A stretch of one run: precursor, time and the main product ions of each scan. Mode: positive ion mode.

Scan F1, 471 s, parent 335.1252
m/z|int
80.973|1000
82.892|401
90.941|243
102.106|66
140.921|184
149.055|131
158.967|58
160.905|77
198.973|171
202.136|89
203.144|55
214.996|84
216.989|201
219.016|86
267.036|89
274.934|69
277.021|127
285.106|90

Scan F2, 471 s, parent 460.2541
m/z|int
81.036|48
102.073|177
144.977|65
159.003|190
176.018|53
216.127|1000
225.029|59
226.035|48
242.108|54
246.043|844
320.112|96
360.147|325

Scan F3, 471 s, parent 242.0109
m/z|int
56.946|76
80.954|70
86.003|724
99.071|85
101.106|195
114.070|170
123.140|123
126.020|525
157.971|1000
158.879|86
159.947|391
164.077|56
168.067|316
175.946|373
214.066|218
215.968|668
224.138|74
233.927|91

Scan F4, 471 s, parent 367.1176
m/z|int
59.006|66
80.974|127
84.911|155
90.990|71
104.904|177
135.077|80
162.980|52
191.021|90
202.988|67
226.024|575
230.989|77
241.067|47
244.046|1000
248.794|61
249.266|64
262.098|79
270.855|70
309.027|62

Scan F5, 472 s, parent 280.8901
m/z|int
72.925|181
80.942|537
83.031|1000
90.989|485
96.964|121
104.993|297
117.072|117
123.138|141
144.900|639
162.877|218
165.086|138
212.939|179
221.029|297
222.943|729
225.107|152
235.119|157
264.900|170
267.038|243

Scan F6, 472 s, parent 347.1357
m/z|int
80.970|957
82.991|372
90.913|433
102.086|557
103.081|235
123.131|204
124.080|145
143.006|208
210.947|181
220.956|213
224.060|1000
231.033|193
246.066|179
247.091|418
278.901|245
287.106|140
289.078|299
290.966|168

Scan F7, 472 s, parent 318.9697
m/z|int
64.931|91
80.953|793
82.926|235
90.953|92
99.032|180
121.030|296
134.974|882
138.818|109
142.992|93
145.072|111
183.017|112
190.814|81
191.164|142
198.976|72
203.048|1000
225.023|198
251.044|164
261.048|77

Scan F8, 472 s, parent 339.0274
m/z|int
81.027|334
82.956|241
90.887|538
104.981|320
134.969|1000
144.977|172
158.943|214
162.893|61
172.879|327
185.081|121
203.021|920
220.962|176
224.973|82
242.962|198
245.038|59
270.901|433
278.962|119
280.988|106

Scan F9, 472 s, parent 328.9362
m/z|int
80.944|527
82.989|216
98.945|525
105.001|87
123.033|273
135.031|1000
144.924|142
162.895|177
181.019|67
197.117|118
202.111|115
203.056|675
216.112|75
224.968|69
242.895|185
255.087|139
268.958|107
270.970|378

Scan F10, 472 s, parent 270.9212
m/z|int
80.987|112
82.984|77
88.037|86
90.964|52
105.044|410
116.911|81
123.040|59
135.016|1000
142.063|93
144.903|67
164.960|49
203.027|115
242.774|51

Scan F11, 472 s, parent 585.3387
m/z|int
83.991|76
102.069|867
123.085|483
140.160|89
166.132|73
184.075|437
202.078|630
216.121|1000
284.190|742
302.130|117
324.327|120
328.219|98
371.156|722
385.260|337
402.293|99
449.517|68
467.279|192
485.339|202

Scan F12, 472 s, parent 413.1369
m/z|int
80.932|1000
82.924|789
90.975|778
102.097|176
123.072|142
142.900|767
158.937|349
175.058|148
208.938|421
216.949|676
219.019|671
226.899|246
233.019|254
286.902|141
293.006|217
301.123|253
345.110|121
353.080|127

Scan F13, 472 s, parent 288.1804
m/z|int
57.997|112
71.914|125
73.985|1000
80.991|287
83.044|356
84.997|733
88.048|123
100.065|295
122.905|171
147.073|778
156.092|182
162.009|578
165.016|299
176.132|129
202.118|192
203.062|147
215.872|132
229.138|143

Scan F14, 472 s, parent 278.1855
m/z|int
57.936|249
80.985|140
97.135|77
115.072|93
123.134|209
137.031|64
158.960|62
161.944|121
163.967|91
171.015|101
176.055|53
202.139|149
204.005|713
206.074|390
209.998|173
216.185|99
222.089|1000
236.111|69

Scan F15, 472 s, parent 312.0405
m/z|int
73.066|53
80.970|53
85.073|73
86.025|57
90.986|204
107.953|119
123.108|53
164.075|67
176.078|1000
190.109|109
200.047|56
221.031|267
222.094|238
225.117|59
226.170|97
239.018|88
240.042|328
264.084|226

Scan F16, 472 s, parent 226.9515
m/z|int
55.014|239
73.027|46
83.076|100
90.956|1000

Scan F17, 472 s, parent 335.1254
m/z|int
80.940|432
90.988|144
96.986|244
115.109|176
122.021|446
123.130|249
135.105|180
138.083|151
149.877|136
160.035|227
162.020|481
182.210|139
199.992|587
202.063|182
203.972|193
210.074|1000
218.099|142
318.153|183

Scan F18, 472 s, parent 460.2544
m/z|int
123.124|466
124.126|173
149.050|212
158.922|175
167.002|202
216.046|824
217.064|1000
225.027|213
226.993|169
239.137|223
246.178|568
247.271|571
255.199|215
257.065|173
325.071|168
360.246|164
361.193|424
403.119|237

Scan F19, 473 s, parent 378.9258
m/z|int
80.960|1000
82.909|534
91.001|120
106.901|266
123.129|252
135.017|515
143.035|225
174.951|325
185.007|120
202.097|211
203.019|173
216.089|140
242.962|290
250.161|129
260.075|151
260.900|119
310.959|255
321.054|267

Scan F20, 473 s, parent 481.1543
m/z|int
83.023|472
90.944|502
134.988|152
159.002|541
164.873|443
191.061|167
208.923|328
216.906|899
218.939|1000
226.954|560
230.859|159
248.995|241
276.912|263
287.048|264
314.802|219
344.948|339
355.020|196
362.876|170

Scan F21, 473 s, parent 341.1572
m/z|int
73.090|1000
80.956|379
82.920|178
90.962|997
99.026|584
104.975|277
123.030|173
144.933|212
146.921|203
160.970|142
205.000|337
209.102|300
222.958|214
245.014|213
267.002|169
272.912|438
324.733|131
325.091|193

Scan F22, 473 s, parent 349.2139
m/z|int
80.916|135
82.906|216
84.087|75
90.948|122
105.033|97
144.930|156
147.032|172
174.989|72
184.146|781
185.137|1000
213.031|93
221.031|127
228.890|66
230.956|208
271.080|127
288.908|101
289.232|72
291.106|107

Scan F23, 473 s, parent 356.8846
m/z|int
80.959|521
90.975|1000
105.003|280
123.152|372
143.101|541
159.035|345
162.899|120
184.103|128
202.116|302
216.030|563
220.934|977
230.984|165
240.877|248
250.092|333
270.953|133
287.025|118
288.822|184
299.006|326

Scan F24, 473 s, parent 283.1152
m/z|int
55.026|109
142.082|1000

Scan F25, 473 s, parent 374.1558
m/z|int
73.025|54
80.924|59
86.042|58
90.975|93
102.053|143
119.983|57
123.100|104
133.911|81
148.055|94
160.044|105
176.056|1000
200.069|74
202.136|71
233.041|84
248.089|64
288.013|101
316.041|52
356.176|52

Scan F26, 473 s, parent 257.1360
m/z|int
54.915|52
56.982|170
71.087|71
80.923|1000
82.916|339
84.017|99
85.055|87
90.899|53
95.070|93
102.097|305
121.017|145
123.030|226
140.987|103
143.113|137
144.994|113
188.939|70
199.100|83
202.062|211

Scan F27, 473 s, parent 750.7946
m/z|int
80.949|112
90.961|120
135.014|152
158.894|115
217.014|1000
218.902|115
226.924|605
342.874|159
352.711|135
353.068|152
362.755|106
410.905|254
418.690|111
421.016|160
434.650|96
438.817|111
458.789|94
498.899|124

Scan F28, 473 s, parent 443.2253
m/z|int
72.960|121
81.017|118
82.896|123
91.072|127
102.023|153
123.095|155
132.976|130
149.017|263
166.992|238
170.873|193
190.980|337
221.086|563
239.075|1000
249.000|513
299.016|169
307.043|133
343.275|119
355.044|153

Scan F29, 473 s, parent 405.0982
m/z|int
64.934|250
80.998|1000
82.947|543
90.963|422
105.057|766
135.069|434
142.925|247
164.958|267
200.982|265
208.895|303
216.974|332
218.914|214
220.982|330
225.025|226
268.998|389
278.962|260
288.975|348
337.058|278

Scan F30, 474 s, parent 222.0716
m/z|int
73.059|142
73.979|83
91.043|163
92.035|76
166.006|44
204.065|1000

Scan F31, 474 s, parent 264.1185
m/z|int
144.172|47
204.100|446
206.069|58
222.069|1000

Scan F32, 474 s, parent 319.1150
m/z|int
64.927|77
80.910|747
82.938|112
91.005|124
99.007|184
121.048|486
135.056|770
138.867|136
142.951|88
144.983|77
182.928|86
190.962|194
203.056|1000
205.023|73
225.070|278
258.899|81
261.026|108
301.081|96

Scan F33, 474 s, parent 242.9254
m/z|int
43.943|85
57.010|179
61.931|122
66.946|62
81.117|276
83.087|55
83.997|118
85.028|140
102.142|1000
103.081|96
116.099|51
123.087|407
143.109|282
145.059|147
184.856|55
193.202|133
202.100|301
212.987|72

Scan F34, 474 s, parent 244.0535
m/z|int
54.980|646
56.977|173
69.020|141
73.022|180
81.031|166
83.035|706
84.945|685
87.050|487
102.051|364
103.019|233
104.129|432
108.005|171
123.030|218
144.071|1000
159.890|326
164.052|375
215.971|129
226.090|304

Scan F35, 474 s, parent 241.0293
m/z|int
57.004|102
86.033|791
99.031|130
100.990|204
114.086|302
115.046|85
123.137|100
126.105|602
157.948|1000
159.119|105
159.973|346
168.002|427
175.975|353
186.068|94
200.125|91
201.940|98
214.032|238
216.053|793

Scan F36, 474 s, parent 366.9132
m/z|int
80.946|709
82.972|178
84.924|200
90.945|412
105.001|845
135.032|369
162.827|154
186.979|179
191.023|397
226.050|731
230.951|384
240.935|333
243.983|1000
249.028|519
270.792|268
288.918|132
298.925|239
306.904|144

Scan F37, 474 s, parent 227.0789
m/z|int
55.022|195
83.107|105
90.975|1000

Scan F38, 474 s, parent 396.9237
m/z|int
80.902|306
82.886|142
91.025|90
135.031|1000
142.934|70
144.892|100
200.986|72
203.006|296
208.988|102
217.026|122
220.972|106
242.927|100
260.949|83
270.901|210
280.904|67
282.865|78
329.033|122
339.063|118

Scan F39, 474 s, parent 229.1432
m/z|int
54.958|64
56.902|48
68.949|145
80.926|65
83.045|42
88.092|132
91.016|113
92.990|49
100.027|1000
108.107|57
114.131|125

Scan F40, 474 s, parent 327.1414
m/z|int
64.997|113
80.949|352
82.895|129
99.031|596
120.994|78
123.056|98
137.023|72
153.046|88
174.892|88
190.989|668
197.000|68
208.990|69
233.025|128
250.966|59
267.054|69
268.959|125
309.040|63
327.144|1000

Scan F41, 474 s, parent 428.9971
m/z|int
80.964|603
90.994|450
98.989|1000
104.995|690
135.033|386
166.999|335
172.963|317
191.022|231
208.912|318
224.948|262
232.836|233
240.900|745
249.058|327
254.929|264
292.920|688
302.989|295
313.014|231
358.944|785

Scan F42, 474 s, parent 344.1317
m/z|int
80.965|91
86.017|83
102.078|66
123.043|108
144.037|149
159.085|42
164.006|106
202.135|48
203.016|1000
226.109|63

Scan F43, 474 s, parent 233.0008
m/z|int
57.010|549
59.030|415
62.918|204
80.961|260
82.974|422
90.964|205
104.920|1000
130.988|218
133.037|230
145.067|258
152.927|563
158.998|380
173.010|295
175.142|356
176.998|485
191.095|277
204.996|249
215.083|735

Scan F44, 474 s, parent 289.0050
m/z|int
64.922|44
80.947|119
87.957|68
90.918|938
99.042|83
104.973|110
148.103|1000
162.898|47
166.029|661
168.931|83
220.949|115
229.047|40
230.970|58

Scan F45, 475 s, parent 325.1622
m/z|int
80.965|1000
82.951|505
90.913|289
109.038|341
120.943|340
123.126|335
134.969|498
140.934|449
148.924|411
158.889|285
181.042|312
188.952|981
193.055|377
198.958|429
204.984|360
207.054|614
256.893|406
266.900|342

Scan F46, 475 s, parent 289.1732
m/z|int
90.969|206
148.082|1000
166.065|685

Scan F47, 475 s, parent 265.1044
m/z|int
57.016|54
80.922|1000
82.990|84
95.026|54
98.996|128
102.053|172
123.104|132
128.955|149
135.077|85
145.041|213
148.999|110
158.991|102
162.996|73
184.008|85
202.128|74
205.028|124
222.115|67
223.134|131

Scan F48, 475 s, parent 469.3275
m/z|int
86.119|43
102.121|326
112.098|18
128.041|16
168.161|132
184.166|70
286.194|25
302.253|35
327.139|17
329.177|16
333.097|23
342.990|18
343.305|17
351.097|17
369.202|73
411.283|26
451.313|20
469.333|1000

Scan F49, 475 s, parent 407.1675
m/z|int
80.954|162
82.901|118
90.982|139
105.045|69
135.001|1000
144.937|78
158.980|71
203.005|323
210.973|59
220.829|66
227.081|75
230.929|63
271.043|219
289.034|146
292.829|109
338.952|145
348.894|78
389.075|59

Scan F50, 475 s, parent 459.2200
m/z|int
90.952|266
122.985|276
135.007|258
137.085|137
149.072|653
167.018|490
197.012|191
221.049|657
225.004|1000
227.140|167
239.102|982
255.080|266
264.894|153
280.974|150
285.053|167
295.094|292
298.905|892
323.063|196

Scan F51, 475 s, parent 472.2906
m/z|int
80.945|121
99.008|76
102.080|492
103.062|102
123.050|467
133.034|84
164.916|89
176.101|107
202.112|130
209.996|197
216.080|1000
257.829|79
258.169|966
332.054|100
371.204|95
372.175|220
392.264|80
425.245|81

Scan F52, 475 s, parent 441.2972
m/z|int
57.922|99
80.926|241
99.029|1000
102.096|478
119.159|58
123.085|188
140.169|289
184.090|204
201.905|68
203.083|71
255.015|73
261.016|78
301.312|57
314.996|63
341.229|213
352.087|351
380.304|72
423.243|63

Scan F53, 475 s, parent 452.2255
m/z|int
84.063|196
95.091|92
99.027|204
119.924|143
123.117|300
164.211|126
166.195|204
176.056|113
202.018|105
216.049|110
248.263|117
271.892|104
298.118|1000
308.819|104
315.955|200
333.020|105
352.158|92
383.998|112

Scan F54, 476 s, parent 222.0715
m/z|int
57.026|58
58.028|85
73.052|907
80.998|62
90.994|1000
95.074|217
102.124|45
104.998|64
123.088|57
136.988|43
142.959|60
164.032|41
165.010|47
175.048|57
203.037|50

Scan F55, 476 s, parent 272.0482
m/z|int
57.024|96
57.902|1000
81.063|197
84.041|156
105.081|109
115.069|146
123.116|496
135.004|98
135.986|100
140.146|148
144.971|92
163.981|74
202.134|57
254.193|63

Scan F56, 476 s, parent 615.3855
m/z|int
81.038|192
102.115|338
123.054|387
124.158|122
134.986|143
158.918|178
184.235|169
200.039|201
201.083|112
202.060|254
216.114|1000
217.119|123
297.962|134
300.944|130
314.130|182
371.136|391
401.234|770
515.341|490

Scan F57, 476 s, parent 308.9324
m/z|int
56.979|60
58.925|434
64.927|62
80.896|278
90.953|383
105.022|1000
122.979|140
135.044|534
158.945|76
172.902|224
191.028|250
193.076|55
221.006|62
240.918|317
249.036|167
250.924|87
258.736|63
291.118|56

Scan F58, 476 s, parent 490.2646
m/z|int
80.995|267
90.953|97
99.012|329
102.075|1000
148.897|110
149.940|116
159.881|139
163.891|123
175.955|150
183.994|247
202.117|109
230.961|96
246.101|874
256.897|149
328.384|112
348.773|99
390.124|304
432.203|91

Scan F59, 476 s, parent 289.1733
m/z|int
57.934|182
81.065|711
84.075|185
91.009|189
99.050|175
102.142|524
123.092|639
143.117|444
144.993|356
148.117|184
149.169|138
161.955|166
164.140|290
167.057|136
168.101|1000
168.949|161
202.109|907
272.228|181

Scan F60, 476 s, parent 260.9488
m/z|int
80.978|1000
82.971|143
135.046|786
143.037|55
176.972|54
203.166|70
219.019|48
232.895|43
243.015|65

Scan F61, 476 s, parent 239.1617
m/z|int
44.915|512
56.976|327
73.013|376
83.042|147
89.105|542
90.986|817
105.058|391
109.061|158
111.034|172
121.053|135
123.064|417
133.134|179
160.975|126
163.037|124
179.021|136
193.189|134
197.054|129
221.204|1000

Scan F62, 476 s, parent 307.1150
m/z|int
80.969|256
83.023|203
91.017|684
120.956|541
123.147|141
165.049|137
166.103|175
168.813|145
170.968|761
186.971|147
191.076|648
213.022|235
238.913|161
246.879|203
249.017|1000
264.850|131
288.823|142
289.194|139

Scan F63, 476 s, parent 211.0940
m/z|int
57.036|239
69.051|185
70.009|379
80.886|1000
82.967|850
90.949|482
95.083|355
99.020|408
105.029|395
109.084|295
123.108|300
132.003|187
150.958|369
155.038|189
165.050|196
169.081|185
179.034|203
183.093|231

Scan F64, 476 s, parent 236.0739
m/z|int
56.983|130
58.008|42
76.998|103
95.096|362
102.039|49
105.058|79
119.956|44
140.971|503
176.201|44
179.033|64
180.112|168
219.000|1000

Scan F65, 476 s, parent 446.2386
m/z|int
54.913|88
72.921|211
91.037|228
99.094|1000
123.132|210
149.013|175
166.924|110
184.073|81
185.075|96
202.043|240
203.033|82
204.009|147
241.945|111
246.155|186
326.041|98
341.915|214
358.915|315
359.981|878

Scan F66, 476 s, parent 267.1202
m/z|int
56.963|101
80.959|1000
82.990|527
84.940|83
90.934|74
95.099|75
97.052|65
98.977|85
109.031|78
123.085|143
133.050|121
134.993|56
140.952|187
149.050|162
207.046|110
208.934|88
224.945|95
249.161|88

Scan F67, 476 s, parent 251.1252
m/z|int
56.958|143
58.968|1000
64.976|51
80.950|114
83.006|51
95.077|89
98.954|188
105.042|44
117.040|66
120.123|78
121.164|50
123.141|48
134.921|257
148.986|272
163.036|51
191.072|237
205.189|54
233.017|126

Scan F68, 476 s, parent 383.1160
m/z|int
80.981|96
135.004|132
189.038|48
203.087|1000
242.046|78
246.929|68
267.126|53
314.962|65

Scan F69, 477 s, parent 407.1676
m/z|int
80.907|522
123.155|391
134.976|927
135.981|383
146.930|581
162.007|382
164.127|505
166.972|414
176.151|459
177.002|504
210.158|1000
227.992|419
266.867|471
271.040|505
272.003|441
291.877|451
339.763|454
389.990|510

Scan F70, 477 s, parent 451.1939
m/z|int
80.870|397
82.922|260
123.077|334
134.939|699
217.030|374
246.955|303
257.014|304
270.859|641
278.894|270
314.986|1000
324.825|280
330.986|783
336.895|298
339.161|321
346.974|276
382.986|300
391.011|313
393.061|636

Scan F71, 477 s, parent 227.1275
m/z|int
54.966|1000
55.917|374
56.948|121
59.971|198
69.031|185
73.035|178
81.098|139
83.040|538
83.999|324
85.019|128
90.873|987
91.926|484
95.013|119
99.050|156
128.029|112
144.903|193
200.045|338
210.145|186

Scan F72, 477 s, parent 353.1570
m/z|int
80.959|1000
90.930|995
99.024|48
148.921|74
158.905|427
216.958|208
226.863|66

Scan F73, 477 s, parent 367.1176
m/z|int
80.919|367
82.922|142
90.988|249
100.984|1000
134.089|212
158.928|152
163.918|475
184.120|657
191.958|158
193.964|164
203.132|162
225.898|161
226.943|374
241.896|205
244.020|590
245.020|425
308.025|144
350.078|260

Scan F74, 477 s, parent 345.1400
m/z|int
62.046|51
80.996|85
84.072|44
102.056|1000
123.139|257
128.088|53
145.105|112
184.170|61
189.116|90
206.056|172
210.032|125
246.169|744

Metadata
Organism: Homo sapiens
Acquired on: Orbitrap Eclipse
Preparation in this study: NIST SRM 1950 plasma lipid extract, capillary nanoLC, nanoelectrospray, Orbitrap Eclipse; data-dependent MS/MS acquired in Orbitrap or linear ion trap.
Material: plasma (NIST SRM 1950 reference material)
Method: MS/MS in quadrupole linear ion trap
Study: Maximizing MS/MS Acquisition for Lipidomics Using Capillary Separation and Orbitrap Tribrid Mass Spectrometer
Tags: lipidomics, nanoLC, tribrid instrument
